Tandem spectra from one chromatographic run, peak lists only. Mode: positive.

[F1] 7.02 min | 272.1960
strong (>30%): 270.186 184.073 172.075 160.068 159.066
medium (5-30%): 260.128 247.837 202.084 199.059 188.078 187.057 186.088 185.083 175.059 168.083 158.056 147.067 130.058

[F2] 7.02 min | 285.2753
strong (>30%): 188.066 186.055 175.062
medium (5-30%): 240.784 216.104 202.084 201.079 200.085 198.089 192.982 189.075 187.057 185.790 185.078 184.079 183.075 176.066 174.860 174.047 158.063 156.083 147.068 146.056 130.066 95.080
weak (<5%): 270.185 185.933 172.073

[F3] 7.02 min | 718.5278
strong (>30%): 578.520 577.514
medium (5-30%): 588.328 580.515 579.523 549.340 436.270 339.289 313.270 308.300 288.994 282.278 265.247 241.189 239.238 237.226 219.157 135.122 124.010 123.117 109.098 97.085 85.060 83.079
weak (<5%): 575.244 364.181 343.122 314.273 247.246 244.128 127.153

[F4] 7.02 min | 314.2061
strong (>30%): 314.207
medium (5-30%): 312.192 296.327 296.197 287.187 260.070 259.152 252.141 230.172 214.091 201.079 199.086 198.089 189.079 188.071 186.054 184.073 176.068 175.061 174.061 172.073 168.075 159.064 154.067 126.005 120.046 119.091

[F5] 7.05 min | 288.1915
strong (>30%): 288.195 286.179 186.055 175.062
medium (5-30%): 202.081 188.069 176.070 159.068 147.068
weak (<5%): 270.175 243.193 216.101 213.122 203.091 201.079 200.075 199.095 198.088 196.067 189.071 187.053 184.065 174.051 173.078 172.090 170.089 162.048 158.061 156.043 146.054 140.064 130.074 119.000 118.063 115.029 105.029

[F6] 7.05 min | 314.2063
strong (>30%): 260.051 188.073 186.059 175.062 146.057
medium (5-30%): 312.228 296.212 269.002 268.156 224.129 214.091 212.109 200.068 198.089 195.095 187.052 184.082 174.050 162.056 159.068 147.067 130.066 95.086 72.082 70.061

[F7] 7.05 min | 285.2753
strong (>30%): 188.067 186.055 175.062
medium (5-30%): 245.884 245.145 228.107 202.085 201.074 200.066 187.054 176.065 174.060 172.078 166.065 162.056 159.072 158.056 146.058 134.058 132.036 105.049
weak (<5%): 214.128 197.095 154.067 145.987 129.079

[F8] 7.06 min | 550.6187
strong (>30%): 381.263 313.178 298.347 286.174 244.118
medium (5-30%): 459.006 455.802 360.359 357.172 288.204 260.169 221.219 203.181 171.071

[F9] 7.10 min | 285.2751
strong (>30%): 186.054 175.062
medium (5-30%): 202.086 201.078 199.089 198.090 188.070 187.061 184.076 176.071 174.053 161.044 159.068 158.049
weak (<5%): 282.219 268.194 240.162 226.129 214.213 214.091 190.081 189.080 187.004 185.078 160.075 147.068 146.059

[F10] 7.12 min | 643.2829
strong (>30%): 643.291
medium (5-30%): 250.170
weak (<5%): 613.280 575.125 566.247 510.206 509.199 375.189 312.300 309.300 309.120 283.266 282.134 273.096 241.062 223.053 214.177 200.186 190.917 187.035 151.154

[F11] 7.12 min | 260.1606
strong (>30%): 175.062 159.068
medium (5-30%): 258.157 210.082 200.096 189.063 188.073 187.095 186.059 185.090 176.067 174.053 172.074 162.058 158.065 148.082 147.067 146.059 130.052
weak (<5%): 202.080 175.229

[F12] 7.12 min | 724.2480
strong (>30%): 683.230
medium (5-30%): 722.362 686.228 685.232 684.232 669.195 667.194 417.110 359.042
weak (<5%): 721.349 670.209 668.200 627.173 622.804 611.127 549.216 501.261 493.159 479.037 433.118 429.059 415.104 413.030 401.078 399.072 377.042 360.043 351.079 349.064 331.060 319.141 279.112 241.200 231.121 183.046 102.124

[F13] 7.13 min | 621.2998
strong (>30%): 509.185 453.120 279.117 223.054 215.143
medium (5-30%): 619.378 608.570 573.383 565.240 510.206 456.144 454.137 397.067 346.236 335.181 305.288 297.124 286.179 280.114 271.202 269.119 266.188 260.170 250.182 239.056 233.180 227.050 225.066 216.145 203.137 187.026 175.021 161.093 159.084 147.107 142.079

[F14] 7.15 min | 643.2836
strong (>30%): 643.290
medium (5-30%): 235.055
weak (<5%): 626.644 573.765 510.192 394.000 376.164 375.194 368.098 283.281 261.179 250.177 241.052 233.112 223.044 219.167 199.132 198.135 158.057

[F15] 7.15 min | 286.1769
strong (>30%): 286.179 186.055 175.062
medium (5-30%): 284.294 240.231 227.204 214.073 202.082 201.083 200.075 190.081 189.079 188.142 188.072 187.056 174.047 159.071 156.076 147.067 146.062
weak (<5%): 270.186 240.142 237.994 228.108 215.082 198.090 176.069 172.074 162.049 160.075 158.061 144.046 130.070 129.065 121.096

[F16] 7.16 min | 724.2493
strong (>30%): 685.244 684.233 683.232
medium (5-30%): 722.354 686.227 667.190 627.166 417.070 415.099 399.081
weak (<5%): 688.242 684.398 670.192 669.189 629.177 573.094 451.108 433.124 431.120 420.978 416.118 413.258 403.091 367.065 361.039 359.052 350.066 335.030 246.956 226.964 223.044 215.128 175.106 103.131 102.124 81.070

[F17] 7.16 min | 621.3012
strong (>30%): 510.182 509.186 453.119 279.114 223.052
medium (5-30%): 619.391 574.361 565.247 471.118 455.129 454.122 449.377 434.156 397.077 335.180 321.028 317.083 288.205 286.189 283.109 272.191 271.211 245.007 243.174 242.072 241.063 227.060 224.061 221.077 216.139 215.142 175.021 168.092 161.133 159.076 147.014

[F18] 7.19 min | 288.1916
strong (>30%): 288.195 286.181 186.056 175.062
medium (5-30%): 189.077 188.070 187.054 176.066 174.054 147.069
weak (<5%): 268.168 230.114 216.101 202.089 201.071 200.075 199.069 198.088 172.070 160.063 159.066 149.069 146.051 132.051 121.047

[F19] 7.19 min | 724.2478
strong (>30%): 685.227 684.234 683.230
medium (5-30%): 686.231 667.195 399.078 367.071 359.049 333.034
weak (<5%): 721.514 687.265 669.190 668.202 631.615 629.182 627.162 613.145 573.139 550.201 491.123 417.106 416.100 415.101 403.102 401.078 397.105 369.076 335.025 330.270 329.055 311.253 269.977 234.125 233.073 201.116 191.137

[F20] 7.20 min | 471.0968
strong (>30%): 172.113 116.052
medium (5-30%): 402.291 369.284 353.269 329.159 268.027 256.063 230.124 227.098 215.147 189.001 174.103 173.112 117.044

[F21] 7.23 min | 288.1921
strong (>30%): 288.194 286.179 186.055
medium (5-30%): 188.070 176.067 175.061 147.066 146.060
weak (<5%): 272.160 270.183 259.195 258.180 226.127 214.087 202.091 201.074 200.072 192.067 189.168 189.081 187.056 185.088 184.066 174.050 162.057 160.072 159.060 158.065 157.089 144.045 141.988 132.029 130.066 118.064 116.050 115.057

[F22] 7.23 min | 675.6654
strong (>30%): 338.342
medium (5-30%): 340.347 339.343 322.320 321.317 304.303 303.305 268.266 226.215 219.204 212.193 142.122 139.111 121.096 111.112
weak (<5%): 470.053 340.221 320.988 261.261 251.232 240.231 237.228 235.239 233.227 223.208 207.209 193.205 177.164 170.148 149.130 128.104 115.125 107.091 100.073 84.087 83.085

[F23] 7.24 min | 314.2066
strong (>30%): 314.211 175.065
medium (5-30%): 312.320 296.192 268.277 218.196 216.139 212.073 202.076 200.069 198.126 189.081 188.068 186.051 184.074 179.955 176.069 174.053 172.074 160.068 159.060 158.065 153.941 147.065 146.062 143.076
weak (<5%): 312.195

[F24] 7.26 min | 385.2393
strong (>30%): 273.122 160.994
medium (5-30%): 275.118 274.124 162.990 118.971 102.009
weak (<5%): 331.129 212.148 189.055 161.998

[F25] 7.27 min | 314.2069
strong (>30%): 314.211 312.327 186.051 175.063
medium (5-30%): 312.207 311.311 272.213 226.120 224.121 216.984 214.090 202.090 200.064 198.091 189.085 188.076 184.118 176.072 174.052 172.083 170.107 159.069 148.086 147.069 146.065 144.085 91.047

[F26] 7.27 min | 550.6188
strong (>30%): 550.626
medium (5-30%): 548.299 534.476 319.165 313.192 303.066 299.349 298.347 296.324 286.161 272.245 251.041 220.217 167.061 150.130
weak (<5%): 507.331 467.350 330.144 248.130

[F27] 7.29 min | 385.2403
strong (>30%): 385.245 273.121 160.994
medium (5-30%): 275.119 274.121 162.989 118.972 102.010
weak (<5%): 276.118 231.096 161.998

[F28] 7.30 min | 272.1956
strong (>30%): 272.200 270.187 184.077 159.067
medium (5-30%): 264.154 254.282 186.060 185.085 175.060 172.076 168.077 160.071 158.063
weak (<5%): 214.120 213.105 199.097 198.091 196.104 189.941 188.066 182.228 170.073

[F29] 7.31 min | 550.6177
strong (>30%): 550.626
medium (5-30%): 298.349 191.075
weak (<5%): 548.414 547.399 544.959 529.257 526.503 511.388 447.299 439.180 421.240 334.151 324.240 300.353 299.360 288.205 256.156 221.951 215.091 175.955 142.056

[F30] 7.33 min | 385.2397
strong (>30%): 273.121 160.991
medium (5-30%): 372.157 275.120 274.116 128.104 118.973 102.012
weak (<5%): 383.269 382.346 342.180 288.205 253.277 164.157 161.992 156.148 155.042 142.132 104.007 71.084

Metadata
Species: Pseudomonas aeruginosa
MS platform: microTOF LC
Extract: ethyl acetate/methanol
Genotype: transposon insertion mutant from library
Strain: PA14
Dataset: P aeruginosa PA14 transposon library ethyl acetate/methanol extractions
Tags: proteomics
